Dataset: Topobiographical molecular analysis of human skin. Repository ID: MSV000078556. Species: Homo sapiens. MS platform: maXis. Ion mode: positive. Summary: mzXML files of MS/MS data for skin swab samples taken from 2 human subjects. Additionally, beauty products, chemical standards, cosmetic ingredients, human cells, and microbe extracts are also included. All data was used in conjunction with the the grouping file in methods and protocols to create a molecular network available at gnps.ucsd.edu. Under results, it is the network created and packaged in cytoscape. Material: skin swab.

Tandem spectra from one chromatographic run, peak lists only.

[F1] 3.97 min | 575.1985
strong (>30%): 337.103 261.108
medium (5-30%): 338.104 262.108 339.112 179.000
weak (<5%): 351.218 225.111 149.058 195.068 515.184 184.057 277.087 324.083 458.261 161.986 197.014 221.161 277.219 159.111 241.075 329.218 335.173 572.083 189.781 245.145 246.232 260.138

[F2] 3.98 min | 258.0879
strong (>30%): 163.074 105.033 239.127
medium (5-30%): 164.077 240.130 106.035 178.999
weak (<5%): 160.991

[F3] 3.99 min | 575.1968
strong (>30%): 337.104 261.107
medium (5-30%): 338.107 262.107
weak (<5%): 339.106 337.202 425.173 249.183 203.147 558.670 408.149 200.064 219.137 267.097 274.168 336.193

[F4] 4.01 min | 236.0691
strong (>30%): 163.074
medium (5-30%): 105.032 177.089 155.067 163.034 100.989 219.143 197.019 202.080
weak (<5%): 111.043 225.072 137.027 113.060 218.070 223.066 228.029 137.092 164.032 182.158 191.032 216.076 159.029 181.062 195.108 145.018 197.103 121.065 127.117

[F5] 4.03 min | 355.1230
strong (>30%): 236.078
medium (5-30%): 155.070 258.101 291.070 237.086
weak (<5%): 211.062 339.213 133.046 273.067 139.005 181.056 151.077 172.047 189.108 219.997 127.074 145.016 279.112 337.250 111.039 121.102 163.073 187.109 252.998 260.093 265.248 159.041 163.028

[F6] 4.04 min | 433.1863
strong (>30%): 155.069 217.105 111.042 389.180
medium (5-30%): 173.079 113.057 127.075 261.128 101.057 227.126 345.153 99.043 390.182 391.186
weak (<5%): 401.216 414.220 218.104 163.078 156.074 111.079 243.121 371.177

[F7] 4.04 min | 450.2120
strong (>30%): 433.206
medium (5-30%): 434.209 155.068 111.042 435.212

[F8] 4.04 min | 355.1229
strong (>30%): 236.077
medium (5-30%): 258.099 155.068 291.071 273.062 141.021 185.010 160.988 229.069 291.044 228.106 216.029 150.060
weak (<5%): 192.086 172.057 295.083 323.121 345.197 265.083 292.094 353.168 105.031 197.083 214.083 274.064 311.074 260.089 339.215

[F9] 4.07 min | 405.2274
strong (>30%): 387.236 217.141 245.136 388.237
medium (5-30%): 227.125 369.225 171.101 246.140 125.095 241.150 97.100 389.246 109.099 189.113 371.200 199.138 218.144 251.040 370.228 261.103 163.072 223.104 267.194 258.101 310.117 311.200 105.070 123.040

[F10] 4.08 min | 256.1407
strong (>30%): 163.074
medium (5-30%): 105.031 164.077 123.044 117.091 239.125 125.092 212.200
weak (<5%): 103.078 197.008 124.042 223.125 193.076 177.162 123.079 153.132 173.049 208.931 219.225 121.100 149.131 217.082 165.081 198.045 199.050 185.145 185.933 213.180

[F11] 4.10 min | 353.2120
strong (>30%): 351.214 268.131 255.223 147.113 225.051 290.105 323.110 289.113 322.139 110.976 119.082 123.119 259.132
medium (5-30%): 120.058 209.110 275.262 157.079 174.083 255.048 350.253 201.112 209.158 324.105 180.049 266.022 276.120 311.197 322.235

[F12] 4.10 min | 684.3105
strong (>30%): 155.068 353.226 433.205 649.307 217.105 667.318 111.043 354.233
medium (5-30%): 173.078 156.071 561.261 561.233 345.154 323.169 668.316 390.180 477.233 650.307 369.192 434.207 218.108 229.073 287.117 351.218 539.264 367.136 366.140 389.174

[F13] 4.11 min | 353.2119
strong (>30%): 351.212 289.111 150.133 291.044 323.114 177.092 321.679 322.103 351.170 351.260
medium (5-30%): 195.129 155.065 181.064 328.724 112.083 171.025 217.099 267.117 294.163 187.147 219.971 233.146 119.080 145.061 149.131 154.118 195.952 237.994

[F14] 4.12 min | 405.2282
strong (>30%): 387.235 388.239 245.137 227.128
medium (5-30%): 369.225 171.098 217.141 189.110 143.107 370.234 163.073 153.085 269.168 405.228 228.129 143.052 147.075 229.138 286.161 222.099 312.169 216.178 232.169 271.158 387.330
weak (<5%): 105.069 107.087 157.079

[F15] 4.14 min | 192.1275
strong (>30%): 119.047 105.032
medium (5-30%): 91.052 135.114 120.046 127.061 94.075 107.084 185.097 123.040 133.101 100.076 174.966 93.068 103.051 143.990 167.975

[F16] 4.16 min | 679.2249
strong (>30%): 365.132 337.102
medium (5-30%): 366.138 338.105 339.107 363.173 337.205 367.143 451.256 576.896 353.229 105.068 137.115 167.086 103.053 455.935 173.118 307.180 365.785 565.426 163.073 185.005 258.080 343.151 412.220 577.139 95.055 335.707

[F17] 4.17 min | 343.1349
strong (>30%): 163.075 105.032
medium (5-30%): 164.078 165.087 291.187 326.249 341.267 99.044 125.094 106.037 305.121 199.112 284.217
weak (<5%): 124.992 135.081 119.079 169.120 171.101 271.053 296.257 313.094 207.139 293.209 304.121 165.016 197.008 215.060 227.168

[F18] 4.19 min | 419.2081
strong (>30%): 201.110 401.216 273.169
medium (5-30%): 402.223 202.116 274.170 111.042 417.215 219.124 101.059 147.065 129.054 265.148
weak (<5%): 274.198 294.208 329.157 379.099 293.138 416.259 102.061 214.113 225.105 402.071 202.083 261.115 401.071 151.034 239.128

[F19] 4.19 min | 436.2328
strong (>30%): 201.110 401.215 273.166
medium (5-30%): 402.217 291.180 202.113 101.059 111.043 419.226 420.227 403.210 377.154 329.156 274.165
weak (<5%): 220.123 119.082 297.172 340.669 259.161 111.010 111.077 296.170 317.112 337.102 288.044 433.249 115.049 199.109

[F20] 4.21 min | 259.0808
strong (>30%): 125.099 167.107 173.932 164.075 213.003 191.145 205.121 223.078 229.123 137.052 159.141 235.129 257.244 145.028 167.148 113.056 174.995 178.997

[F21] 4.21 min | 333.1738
strong (>30%): 149.058 105.033
medium (5-30%): 115.073 150.062 201.113 315.177 106.035 273.168 331.114 299.187 127.074 129.051 251.057 253.090
weak (<5%): 313.111 266.016 242.202 244.087 105.073 195.093 237.051 288.203 115.053 201.050 229.068 233.155 297.696 331.209

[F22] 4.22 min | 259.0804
strong (>30%): 257.247 149.128 107.083
medium (5-30%): 137.054 201.179 163.075 171.095 223.167 219.207 139.109 164.081 197.051 139.074 236.096 175.100 244.215 109.101 113.057 196.102 217.108 257.064 91.119 201.129 207.139 241.031 115.075 153.017 181.162

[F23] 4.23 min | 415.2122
strong (>30%): 259.099 227.125 171.101 189.111 261.107 365.242 310.114 318.378 143.106 181.118 125.096 305.058 181.000 198.061 244.087 295.040 377.204 163.070 262.109 274.168 283.078 398.215 225.117 228.133 235.129 291.126 401.223 144.114

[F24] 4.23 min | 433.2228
strong (>30%): 245.138 227.126 415.231
medium (5-30%): 416.235 397.219 246.140 398.225 189.113 171.102 125.094 228.129 107.086
weak (<5%): 217.105 417.229 239.126 227.180 280.132 149.100 294.102 97.097 98.101 191.065 353.095 135.077 247.069 273.162 335.092 153.089

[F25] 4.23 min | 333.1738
strong (>30%): 149.058
medium (5-30%): 105.032 150.063 106.034 177.090 195.096 245.067 155.104
weak (<5%): 193.162 236.096 151.097 202.106 209.052 245.110 245.148 325.656 133.085 331.115 244.090 321.208 179.101 331.205 115.073 164.060 165.131 200.084 201.111 267.045

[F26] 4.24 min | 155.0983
strong (>30%): 109.100 137.095
medium (5-30%): 110.104 109.062 107.086 95.082 127.113 138.098
weak (<5%): 119.083 129.023 110.019 153.125 127.005 91.047 108.086 99.043 105.032 116.970 121.100 101.059 108.068 111.102

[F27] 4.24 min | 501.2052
strong (>30%): 261.111 195.126 365.143 291.143 321.194 481.204 291.177 303.051 343.131 348.114 478.970 149.054 283.697 289.172 427.110 209.138 229.068 264.158 265.115 265.151 339.667
medium (5-30%): 275.166 308.268 335.113 335.230 354.085 468.319 123.083

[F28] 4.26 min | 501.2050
strong (>30%): 261.108 233.074 498.284 143.104 499.200
medium (5-30%): 203.110 240.115 365.152 278.086 415.156 279.128 343.222 483.319 159.114 177.116 181.121 342.171 346.125 491.698 121.060 133.062 207.139 313.094 381.220 419.335 441.199 443.285 127.122

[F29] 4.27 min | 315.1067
strong (>30%): 149.059 177.089 105.032
medium (5-30%): 150.060 189.126 107.048 313.305 313.161 106.034 158.113 174.977 123.083 181.121 298.064 95.090 120.078 269.067 253.150 261.184 133.097 147.082 203.059 281.172 295.027 163.071 163.114 172.109 313.115

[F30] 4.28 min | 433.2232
strong (>30%): 415.231 227.126 245.137 397.221
medium (5-30%): 228.128 416.237 189.111 125.095 398.226 246.140 417.235 105.069
weak (<5%): 91.051 399.233 109.097 431.248 107.085 192.116 295.150 352.206 171.097 97.099 331.068 244.150 374.172 93.073 236.091

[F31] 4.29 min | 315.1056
strong (>30%): 149.057 105.032 177.089
medium (5-30%): 150.060 236.097 141.092 119.087 183.114 197.139 155.104 178.093 246.076 271.050 176.107 221.066 107.049 121.063 217.061 189.108 197.005 261.104 281.205 187.001 198.966 256.132 301.095
weak (<5%): 151.064

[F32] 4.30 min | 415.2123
strong (>30%): 227.126 397.218 171.100 125.093
medium (5-30%): 189.110 261.107 413.264 361.241 172.117 395.372 255.188 258.105 299.090 349.100 412.410 413.135 237.139 266.097 354.291 119.082 206.159 210.106 239.124 263.077 285.294 345.178 359.256 379.246

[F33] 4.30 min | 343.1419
strong (>30%): 163.074 105.033
medium (5-30%): 164.074 341.050 263.125 264.155 137.092 147.034 149.058 283.112 151.112 155.109 165.075 271.164 197.100 253.156 327.170
weak (<5%): 251.176 280.955 281.145 307.218 91.054 106.037 253.074 253.995 213.113 223.149 245.064

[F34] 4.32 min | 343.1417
strong (>30%): 163.074 105.032
medium (5-30%): 164.077 311.211
weak (<5%): 273.135 340.254 163.111 227.039 106.033 219.134 99.078 149.092 244.115 293.134 147.116 166.080 247.172 275.067 110.972 261.184 340.158 105.059 165.075 229.077 313.115 340.213 308.180 341.059

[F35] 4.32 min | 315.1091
strong (>30%): 149.059 177.088
medium (5-30%): 105.033 107.048 150.061 279.161 155.077 193.126 265.187 264.203 100.072 108.047 123.048 171.101 220.095 263.183
weak (<5%): 113.091 133.064 148.087 123.022 134.066 139.111 106.037 188.002 288.084 121.065 141.109 156.076

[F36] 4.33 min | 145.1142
strong (>30%): 117.089 109.101 103.074 115.074
medium (5-30%): 110.968 106.005 104.077 129.093 141.045 110.104 127.041

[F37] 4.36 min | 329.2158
strong (>30%): 149.059
medium (5-30%): 105.032 295.226 157.120 293.208 139.110 181.115 294.217 177.131 327.074 151.112 215.016 311.210 195.132 222.081 269.102 277.218 95.088 155.106 223.075 235.025 257.068 264.155 314.160 211.129 265.190 286.280 161.096

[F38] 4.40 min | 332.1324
strong (>30%): 149.058 105.032
medium (5-30%): 150.061 211.129 106.035
weak (<5%): 330.263 109.062 168.144 295.233 259.202 95.045 131.018 139.111 151.065 216.102 309.019 175.095 200.059 137.983 213.055 160.990 161.091 243.172 302.041 311.221 313.233 95.088 163.070

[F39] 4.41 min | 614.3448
strong (>30%): 255.230
medium (5-30%): 256.235 273.241 163.059 237.218 274.243 325.104
weak (<5%): 145.048 219.213 237.040 435.303 434.169 221.137 99.044 169.107 102.067 163.153 238.221 292.172 325.029 448.760 499.287 565.223 593.546 154.088 434.898

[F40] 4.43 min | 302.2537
strong (>30%): 266.245
medium (5-30%): 267.249 284.255 236.237 109.099 113.057 237.235
weak (<5%): 248.240 246.222 268.247 96.078 123.116 235.226 286.161 120.080 234.215 250.226 95.086 249.221 278.259 260.025 112.074 125.063 249.023 249.158 107.037 133.096 177.089

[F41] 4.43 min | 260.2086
strong (>30%): 106.085 199.167 107.088
medium (5-30%): 164.085 139.075 143.073 147.034 185.148 253.089 242.203 243.227 161.096 223.128 235.086 111.081 150.136 196.110 198.109 207.145 209.156 217.158 258.081

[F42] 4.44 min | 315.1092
strong (>30%): 149.058 177.089 105.032
medium (5-30%): 150.063 178.100 177.124 133.099 179.106 187.063 195.137 271.731 249.020 113.093 130.157 167.106 279.185 111.022 123.037 203.147 277.212 91.053 200.044 279.062 127.077 165.087 215.185 263.199 273.129

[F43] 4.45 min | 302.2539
strong (>30%): 266.245
medium (5-30%): 236.236 267.248 249.220 284.255
weak (<5%): 246.220 254.244 200.198 248.239 183.172 264.230 178.094 237.241 93.067 156.074

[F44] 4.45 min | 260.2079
strong (>30%): 106.085 240.097 179.061 158.005 113.058 185.059 198.087 217.088 110.065 157.965 238.049 171.103 106.103 229.095 114.091 225.179 242.213 107.082 117.051 223.099 242.103 199.169

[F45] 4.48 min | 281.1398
strong (>30%): 211.074 133.063 147.078 225.091 107.048 187.109 134.068 213.088 117.069
medium (5-30%): 171.118 226.091 163.075 239.104 263.140 105.032 131.083 199.074 149.018 116.060 212.079 197.057 279.156 240.113 115.050 119.049 214.092 202.119 138.977

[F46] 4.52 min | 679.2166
strong (>30%): 365.134 337.103
medium (5-30%): 366.139 367.144 473.792 337.206 339.108 105.030 304.131 432.708 171.075 125.099 157.109 338.107
weak (<5%): 507.306 659.858 197.111 233.158 251.050 389.905 479.278 494.682 504.078 677.426 139.073 193.054 265.174 407.177

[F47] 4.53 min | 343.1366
strong (>30%): 163.074 105.032
medium (5-30%): 164.078 328.180 327.076 124.089 261.092 267.136 128.060 245.101 133.097 271.118 319.146 106.035 136.927 150.006 160.086 301.128 317.092 341.369
weak (<5%): 177.084 189.105 263.089 272.088 179.151 194.094 235.086 273.188

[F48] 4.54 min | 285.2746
strong (>30%): 240.231
medium (5-30%): 241.234 113.058 106.085 149.129 105.035
weak (<5%): 125.099 258.144 211.066 111.119 157.967 225.117 149.085 177.087 95.084 225.149 240.158 162.059 163.109 231.963 243.101 106.050 191.161 229.129 283.147 131.002 141.955 183.176

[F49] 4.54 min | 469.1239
strong (>30%): 466.255 95.086 336.961 370.370 467.292 183.103 236.176 349.135 415.079 158.966 253.143 267.152 427.229 165.098 199.059 215.001 215.022 279.793 111.079 249.082 313.132 376.147 405.190 467.246 158.988 239.192 240.226 263.170

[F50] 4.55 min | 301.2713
strong (>30%): 240.230 241.234
medium (5-30%): 177.088 105.032 113.058 104.069 254.241
weak (<5%): 261.161 284.197 128.065 286.282 261.112 265.174 157.059 239.900 285.277 112.081 153.125 187.052 191.112 201.185 275.992 278.133 117.064 197.005 233.203 242.239 293.042

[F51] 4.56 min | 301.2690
strong (>30%): 240.230
medium (5-30%): 177.091 241.234 258.250
weak (<5%): 285.274 105.030 229.183 247.135 283.205 286.231 181.120 104.067 183.066 265.138 242.234 117.067 167.083 153.120 166.039 197.150 239.189 240.135 281.245 239.810 281.072
